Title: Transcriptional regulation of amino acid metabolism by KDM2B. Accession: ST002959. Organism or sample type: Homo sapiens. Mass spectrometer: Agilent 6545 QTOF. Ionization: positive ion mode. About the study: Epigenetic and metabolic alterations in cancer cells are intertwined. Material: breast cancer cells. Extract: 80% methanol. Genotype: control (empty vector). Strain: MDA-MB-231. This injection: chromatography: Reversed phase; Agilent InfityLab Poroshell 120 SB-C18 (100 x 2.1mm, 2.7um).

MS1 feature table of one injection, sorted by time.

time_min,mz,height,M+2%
16.53,263.236,4.3e5,-
16.53,372.346,3.2e5,-
16.53,301.215,1.9e5,-
16.54,440.408,7.7e5,-
16.56,484.384,6.2e5,-
16.56,307.201,1.7e5,-
16.58,290.268,4.4e5,-
16.58,528.410,4.0e5,-
16.58,237.221,2.6e5,-
16.58,211.169,2.2e5,-
16.59,209.153,4.5e5,-
16.59,468.307,4.4e5,-
16.59,339.206,2.9e5,-
16.59,181.158,1.6e5,-
16.60,226.179,8.8e5,-
16.60,242.211,8.5e5,-
16.60,269.247,3.6e5,-
16.60,259.190,2.6e5,-
16.61,133.079,1.3e6,-
16.61,243.195,5.6e5,-
16.61,328.214,3.7e5,-
16.61,198.185,3.5e5,-
16.61,386.325,3.0e5,-
16.61,459.415,2.9e5,-
16.61,572.435,2.6e5,-
16.63,179.063,9.4e5,-
16.63,505.144,4.7e5,11
16.63,173.132,2.8e5,-
16.63,193.158,2.1e5,-
16.63,191.142,1.9e5,-
16.64,358.366,3.7e5,-
16.64,616.462,1.8e5,-
16.65,315.173,1.9e5,-
16.66,390.284,1.1e6,-
16.66,312.361,2.8e5,-
16.66,329.210,2.6e5,-
16.66,227.200,2.3e5,-
16.67,117.102,2.9e5,-
16.67,221.189,2.6e5,-
16.67,425.380,1.9e5,-
16.67,660.488,1.9e5,-
16.68,298.273,2.7e5,-
16.68,327.263,1.7e5,-
16.68,362.290,1.6e5,-
16.70,325.320,5.1e5,-
16.70,83.086,1.9e5,-
16.71,319.156,1.8e5,-
16.72,371.100,2.7e5,-
16.72,399.346,1.8e5,-
16.73,288.252,1.2e6,-
16.73,253.215,9.8e5,-
16.73,225.221,5.5e5,-
16.73,171.989,2.8e5,-
16.74,316.283,1.2e6,-
16.74,396.241,1.1e6,-
16.74,199.180,7.6e5,-
16.74,314.268,6.9e5,-
16.74,402.375,4.2e5,-
16.74,136.021,2.7e5,-
16.74,361.312,1.9e5,-
16.74,342.300,1.8e5,-
16.74,239.236,1.6e5,-
16.74,494.322,1.5e5,-
16.75,367.367,4.1e5,-
16.75,370.330,2.0e5,-
16.75,403.127,1.6e5,-
16.77,255.231,1.2e6,-
16.77,327.336,4.7e5,-
16.78,223.205,3.9e5,-
16.78,274.273,3.3e5,-
16.78,532.439,2.7e5,-
16.78,317.267,2.4e5,-
16.78,293.174,1.7e5,-
16.79,420.153,1.7e5,-
16.80,272.257,3.8e5,-
16.81,298.273,2.7e5,-
16.81,278.887,1.8e5,-
16.82,339.206,7.5e5,-
16.82,241.226,3.0e5,-
16.85,330.263,1.9e5,-
16.86,372.346,6.3e5,-
16.86,163.133,2.0e5,-
16.86,290.231,1.6e5,-
16.86,456.228,1.5e5,-
16.87,281.258,1.5e6,-
16.87,383.139,1.2e6,-
16.87,400.167,4.3e5,-
16.87,428.198,2.7e5,-
16.87,463.129,1.7e5,-
16.88,400.378,3.2e5,-
16.88,480.156,2.2e5,35
16.88,494.322,2.1e5,-
16.89,261.242,2.1e5,-
16.89,278.268,1.9e5,-
16.92,586.398,2.1e5,-
16.92,374.344,2.0e5,-
16.93,388.392,1.4e6,-
16.93,353.351,1.3e6,-
16.93,143.959,2.3e5,-
16.93,372.240,2.1e5,-
